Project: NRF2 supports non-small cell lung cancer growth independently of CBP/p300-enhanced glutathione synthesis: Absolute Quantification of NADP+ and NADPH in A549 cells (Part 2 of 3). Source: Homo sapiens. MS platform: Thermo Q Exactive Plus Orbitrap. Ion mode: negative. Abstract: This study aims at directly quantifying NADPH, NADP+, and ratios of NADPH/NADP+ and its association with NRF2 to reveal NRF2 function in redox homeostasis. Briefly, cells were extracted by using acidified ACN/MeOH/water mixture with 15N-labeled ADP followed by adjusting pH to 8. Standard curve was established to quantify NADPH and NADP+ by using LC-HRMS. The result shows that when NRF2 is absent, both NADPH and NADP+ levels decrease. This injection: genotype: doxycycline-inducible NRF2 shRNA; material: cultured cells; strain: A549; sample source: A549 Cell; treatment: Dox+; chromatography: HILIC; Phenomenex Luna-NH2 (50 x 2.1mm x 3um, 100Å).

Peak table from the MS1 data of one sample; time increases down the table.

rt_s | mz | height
393 | 142.017 | 1.0e5
394 | 61.018 | 1.8e6
394 | 172.951 | 9.5e4
394 | 155.947 | 1.8e6
394 | 94.981 | 1.2e6
394 | 82.954 | 1.2e5
395 | 60.017 | 1.8e6
395 | 142.017 | 1.2e5
396 | 132.982 | 4.4e5
399 | 94.981 | 1.1e6
399 | 76.970 | 3.0e5
399 | 142.017 | 1.3e5
399 | 120.022 | 1.7e5
399 | 154.954 | 1.0e5
400 | 172.951 | 9.2e4
401 | 60.017 | 1.8e6
401 | 155.947 | 1.8e6
401 | 73.030 | 3.8e5
401 | 83.025 | 1.9e5
401 | 154.942 | 1.3e5
402 | 127.002 | 2.0e6
402 | 60.017 | 2.0e6
402 | 94.981 | 1.2e6
402 | 173.958 | 1.1e6
402 | 154.956 | 1.0e5
402 | 61.018 | 1.9e6
402 | 76.970 | 3.5e5
403 | 60.017 | 1.7e6
403 | 154.954 | 9.8e4
404 | 60.017 | 1.7e6
404 | 60.017 | 1.8e6
404 | 164.012 | 7.4e5
405 | 521.984 | 4.8e5
405 | 172.951 | 8.5e4
405 | 309.473 | 6.8e4
405 | 132.982 | 4.2e5
406 | 172.088 | 2.0e6
406 | 60.017 | 1.8e6
406 | 155.947 | 1.7e6
407 | 60.017 | 1.8e6
407 | 543.966 | 8.2e4
407 | 154.954 | 9.8e4
408 | 279.462 | 6.7e4
408 | 94.981 | 1.2e6
408 | 155.002 | 4.1e5
408 | 76.970 | 3.0e5
409 | 142.017 | 7.4e5
409 | 76.970 | 3.1e5
410 | 60.017 | 2.0e6
410 | 127.002 | 2.0e6
410 | 83.025 | 1.8e5
411 | 61.018 | 1.9e6
411 | 165.014 | 7.6e4
412 | 120.022 | 1.1e6
412 | 94.981 | 1.1e6
412 | 76.970 | 3.0e5
413 | 127.002 | 1.9e6
413 | 173.958 | 1.2e6
413 | 142.017 | 1.1e6
413 | 285.041 | 4.4e5
413 | 241.051 | 2.0e5
413 | 205.013 | 2.0e5
413 | 120.524 | 1.9e5
413 | 351.013 | 1.9e5
413 | 175.003 | 1.7e5
413 | 172.951 | 9.9e4
413 | 196.053 | 2.2e5
414 | 83.025 | 1.8e5
414 | 142.519 | 2.2e5
415 | 94.981 | 1.1e6
415 | 132.982 | 4.1e5
416 | 127.002 | 1.9e6
417 | 60.017 | 1.6e6
417 | 172.952 | 9.7e4
417 | 141.025 | 1.3e5
418 | 61.018 | 1.9e6
418 | 141.012 | 2.4e5
418 | 154.941 | 1.3e5
418 | 154.942 | 1.2e5
418 | 172.951 | 7.8e4
419 | 60.017 | 1.8e6
419 | 83.025 | 1.9e5
419 | 94.981 | 1.1e6
420 | 127.002 | 1.9e6
420 | 61.018 | 1.9e6
420 | 155.002 | 3.5e5
421 | 61.018 | 1.8e6
421 | 172.951 | 8.9e4
422 | 120.022 | 2.6e5
422 | 60.017 | 1.6e6
422 | 154.954 | 9.4e4
422 | 127.002 | 1.8e6
422 | 76.970 | 3.0e5
423 | 366.058 | 7.7e4
424 | 154.954 | 1.1e5
424 | 61.018 | 1.9e6
424 | 83.025 | 1.8e5
424 | 172.951 | 9.0e4
425 | 60.017 | 1.9e6
425 | 94.981 | 1.1e6
425 | 155.002 | 3.9e5
425 | 142.017 | 1.2e5
425 | 61.018 | 1.9e6
426 | 155.947 | 1.8e6
427 | 76.970 | 2.9e5
427 | 60.017 | 1.9e6
429 | 83.025 | 1.9e5
429 | 173.958 | 1.1e6
429 | 60.017 | 1.8e6
431 | 61.018 | 2.0e6
432 | 156.944 | 1.1e6
433 | 60.017 | 1.8e6
433 | 172.952 | 9.5e4
434 | 61.018 | 1.9e6
434 | 60.017 | 1.9e6
434 | 173.958 | 1.2e6
434 | 94.981 | 1.1e6
434 | 76.970 | 3.1e5
434 | 175.043 | 1.4e6
434 | 156.944 | 1.1e6
434 | 132.982 | 4.5e5
434 | 172.951 | 9.2e4
436 | 127.002 | 1.9e6
436 | 141.012 | 2.4e5
437 | 127.002 | 1.8e6
437 | 83.025 | 1.9e5
437 | 61.018 | 1.9e6
438 | 142.021 | 1.3e6
438 | 60.017 | 1.9e6
439 | 90.972 | 6.2e4
440 | 61.018 | 1.9e6
440 | 173.958 | 1.2e6
440 | 94.981 | 1.1e6
440 | 155.947 | 1.7e6
440 | 61.989 | 9.8e5
442 | 60.017 | 1.8e6
443 | 173.958 | 1.2e6
443 | 94.981 | 1.1e6
443 | 132.982 | 4.0e5
444 | 155.002 | 3.8e5
444 | 175.043 | 1.4e6
444 | 172.952 | 8.6e4
445 | 127.002 | 2.0e6
445 | 154.943 | 2.3e5
445 | 60.017 | 1.8e6
446 | 132.982 | 4.1e5
446 | 83.025 | 1.9e5
447 | 76.970 | 2.9e5
448 | 132.982 | 3.9e5
448 | 61.018 | 1.9e6
448 | 60.017 | 1.9e6
449 | 127.002 | 1.9e6
449 | 173.958 | 1.2e6
449 | 61.018 | 1.9e6
449 | 172.951 | 9.3e4
450 | 76.970 | 3.1e5
450 | 154.954 | 1.0e5
451 | 155.002 | 3.7e5
451 | 132.982 | 4.3e5
451 | 61.018 | 2.0e6
451 | 94.981 | 1.1e6
451 | 61.989 | 9.8e5
452 | 154.942 | 1.2e5
452 | 154.954 | 1.1e5
452 | 127.002 | 2.0e6
452 | 83.025 | 1.8e5
452 | 60.017 | 1.9e6
452 | 173.958 | 1.1e6
453 | 61.018 | 1.8e6
453 | 155.947 | 1.7e6
454 | 61.018 | 1.9e6
454 | 172.951 | 8.6e4
455 | 94.981 | 1.1e6
455 | 76.970 | 3.0e5
455 | 155.947 | 1.6e6
457 | 61.018 | 1.8e6
458 | 173.958 | 1.1e6
461 | 127.002 | 1.9e6
461 | 172.951 | 9.5e4
461 | 155.947 | 1.7e6
461 | 173.958 | 1.1e6
461 | 76.970 | 3.0e5
462 | 156.944 | 1.1e6
462 | 94.981 | 1.1e6
462 | 132.982 | 4.1e5
463 | 60.017 | 1.9e6
464 | 61.018 | 1.7e6
465 | 61.018 | 1.9e6
465 | 60.017 | 1.8e6
465 | 76.970 | 3.1e5
465 | 83.025 | 1.8e5
466 | 175.043 | 1.4e6
466 | 60.017 | 1.7e6
467 | 61.018 | 1.8e6
467 | 60.017 | 1.8e6
468 | 175.043 | 1.3e6
469 | 175.043 | 1.4e6
469 | 61.018 | 2.0e6
469 | 94.981 | 1.1e6
469 | 132.982 | 4.0e5
469 | 73.030 | 3.9e5
469 | 172.951 | 1.0e5
470 | 127.002 | 1.9e6
470 | 83.025 | 1.9e5
470 | 76.970 | 3.2e5
471 | 60.017 | 1.9e6
471 | 216.989 | 9.8e4
472 | 76.970 | 3.1e5
473 | 173.958 | 1.2e6
473 | 132.982 | 4.1e5
473 | 61.018 | 1.9e6
473 | 60.017 | 1.8e6
473 | 175.043 | 1.3e6
473 | 94.981 | 1.1e6
473 | 155.002 | 3.9e5
473 | 73.030 | 3.7e5
474 | 172.952 | 8.1e4
475 | 60.017 | 1.8e6
475 | 142.021 | 1.4e6
477 | 60.017 | 1.8e6
477 | 154.941 | 1.2e5
477 | 76.970 | 3.0e5
478 | 61.018 | 1.9e6
478 | 94.981 | 1.1e6
478 | 76.970 | 3.0e5
479 | 61.018 | 1.7e6
479 | 60.017 | 1.9e6
479 | 359.015 | 7.0e4
480 | 154.954 | 1.0e5
480 | 175.043 | 1.4e6
480 | 155.947 | 1.7e6
481 | 61.018 | 1.9e6
481 | 173.958 | 1.1e6
481 | 76.970 | 2.9e5
483 | 142.021 | 1.4e6
483 | 94.981 | 1.1e6
483 | 83.025 | 1.9e5
483 | 60.017 | 1.9e6
483 | 76.970 | 3.1e5
483 | 172.951 | 9.1e4
484 | 61.018 | 1.9e6
484 | 60.017 | 1.6e6
484 | 83.025 | 1.9e5
485 | 94.981 | 1.1e6
485 | 68.996 | 1.2e5
485 | 61.018 | 2.0e6
485 | 60.017 | 1.9e6
486 | 155.947 | 1.7e6
486 | 156.944 | 1.1e6
487 | 175.043 | 1.4e6
487 | 61.989 | 1.0e6
487 | 173.958 | 1.1e6
488 | 76.970 | 3.1e5
489 | 127.002 | 2.0e6
489 | 60.017 | 1.9e6
489 | 94.981 | 1.1e6
489 | 173.958 | 1.0e6
489 | 61.018 | 2.0e6
489 | 132.982 | 4.2e5
489 | 76.970 | 3.1e5
491 | 61.989 | 1.0e6
491 | 141.013 | 2.3e5
491 | 83.025 | 1.8e5
492 | 61.018 | 1.9e6
492 | 142.021 | 1.4e6
492 | 172.951 | 8.9e4
493 | 127.002 | 1.9e6
493 | 175.043 | 1.4e6
493 | 173.958 | 1.2e6
493 | 172.951 | 9.7e4
493 | 155.947 | 1.6e6
493 | 94.981 | 1.1e6
493 | 61.018 | 2.0e6
493 | 60.017 | 1.9e6
494 | 76.970 | 3.1e5
494 | 83.025 | 1.9e5
496 | 60.017 | 1.9e6
496 | 82.954 | 1.1e5
497 | 175.043 | 1.4e6
497 | 94.981 | 1.0e6
497 | 61.018 | 1.9e6
498 | 155.947 | 1.6e6
498 | 173.958 | 1.1e6
498 | 175.043 | 1.4e6
498 | 76.970 | 3.1e5
498 | 90.972 | 6.6e4
499 | 173.958 | 1.1e6
499 | 60.017 | 1.9e6
499 | 155.947 | 1.6e6
499 | 132.982 | 4.2e5
499 | 155.002 | 3.8e5
499 | 172.952 | 6.8e4
501 | 155.947 | 1.7e6
501 | 154.942 | 1.1e5
501 | 172.951 | 8.8e4
502 | 175.043 | 1.4e6
502 | 154.955 | 9.5e4
502 | 60.017 | 1.7e6
503 | 60.017 | 1.7e6
503 | 116.929 | 1.8e5
504 | 172.951 | 8.9e4
504 | 61.018 | 2.0e6
504 | 175.043 | 1.4e6
504 | 83.025 | 1.9e5
505 | 155.947 | 1.7e6
506 | 127.002 | 1.9e6
506 | 175.043 | 1.4e6
506 | 173.958 | 1.2e6
506 | 94.981 | 1.1e6
508 | 76.970 | 3.2e5
508 | 60.017 | 1.9e6
508 | 127.002 | 1.8e6
508 | 175.043 | 1.3e6
508 | 96.960 | 9.3e4
509 | 172.952 | 8.0e4
509 | 76.970 | 2.9e5
510 | 127.002 | 1.9e6
510 | 60.017 | 1.7e6
510 | 83.025 | 1.9e5
511 | 155.947 | 1.7e6
512 | 60.017 | 1.7e6
512 | 154.954 | 1.0e5
512 | 175.043 | 1.4e6
513 | 60.017 | 1.8e6
514 | 61.018 | 1.9e6
514 | 173.958 | 1.1e6
514 | 60.017 | 1.8e6
514 | 83.025 | 1.9e5
514 | 127.002 | 1.9e6
515 | 155.947 | 1.6e6
516 | 60.017 | 1.9e6
516 | 172.951 | 9.0e4
517 | 173.958 | 1.1e6
517 | 141.012 | 2.5e5
517 | 155.947 | 1.7e6
518 | 60.017 | 1.8e6
519 | 155.947 | 1.6e6
520 | 60.017 | 2.0e6
520 | 173.958 | 1.1e6
520 | 132.982 | 4.6e5
521 | 127.002 | 1.9e6
521 | 94.981 | 1.0e6
521 | 73.030 | 3.8e5
521 | 83.025 | 1.9e5
522 | 61.018 | 1.9e6
522 | 60.017 | 1.6e6
522 | 61.989 | 1.0e6
522 | 132.982 | 4.1e5
522 | 76.970 | 3.1e5
523 | 61.018 | 1.9e6
523 | 127.002 | 1.8e6
523 | 155.947 | 1.7e6
523 | 175.043 | 1.4e6
523 | 94.981 | 1.1e6
524 | 61.018 | 1.8e6
524 | 76.970 | 3.1e5
524 | 60.017 | 1.8e6
524 | 142.021 | 1.4e6
526 | 127.002 | 1.8e6
526 | 155.947 | 1.7e6
527 | 141.012 | 2.3e5
527 | 94.981 | 1.1e6
527 | 132.982 | 3.8e5
527 | 73.030 | 3.9e5
528 | 60.017 | 1.8e6
529 | 172.952 | 7.3e4
529 | 76.970 | 3.1e5
529 | 154.941 | 1.1e5
530 | 61.018 | 2.0e6
530 | 155.947 | 1.6e6
530 | 175.043 | 1.4e6
530 | 83.025 | 1.9e5
530 | 60.017 | 1.8e6
531 | 132.982 | 4.5e5
531 | 154.954 | 1.1e5
531 | 127.002 | 1.9e6
533 | 61.018 | 2.0e6
533 | 155.947 | 1.7e6
533 | 175.043 | 1.4e6
533 | 173.958 | 1.1e6
533 | 94.981 | 1.1e6
533 | 76.970 | 3.0e5
533 | 116.929 | 1.8e5
534 | 60.017 | 2.0e6
534 | 217.014 | 2.7e5
536 | 76.970 | 3.1e5
536 | 68.996 | 1.1e5
536 | 155.947 | 1.7e6
536 | 175.043 | 1.4e6
536 | 132.982 | 4.4e5
536 | 216.989 | 1.1e5
537 | 61.018 | 2.0e6
537 | 141.012 | 2.3e5
537 | 83.025 | 2.0e5
537 | 127.002 | 1.9e6
537 | 142.021 | 1.4e6
537 | 173.958 | 1.2e6
537 | 172.951 | 9.5e4
537 | 172.952 | 8.2e4
537 | 141.012 | 2.2e5
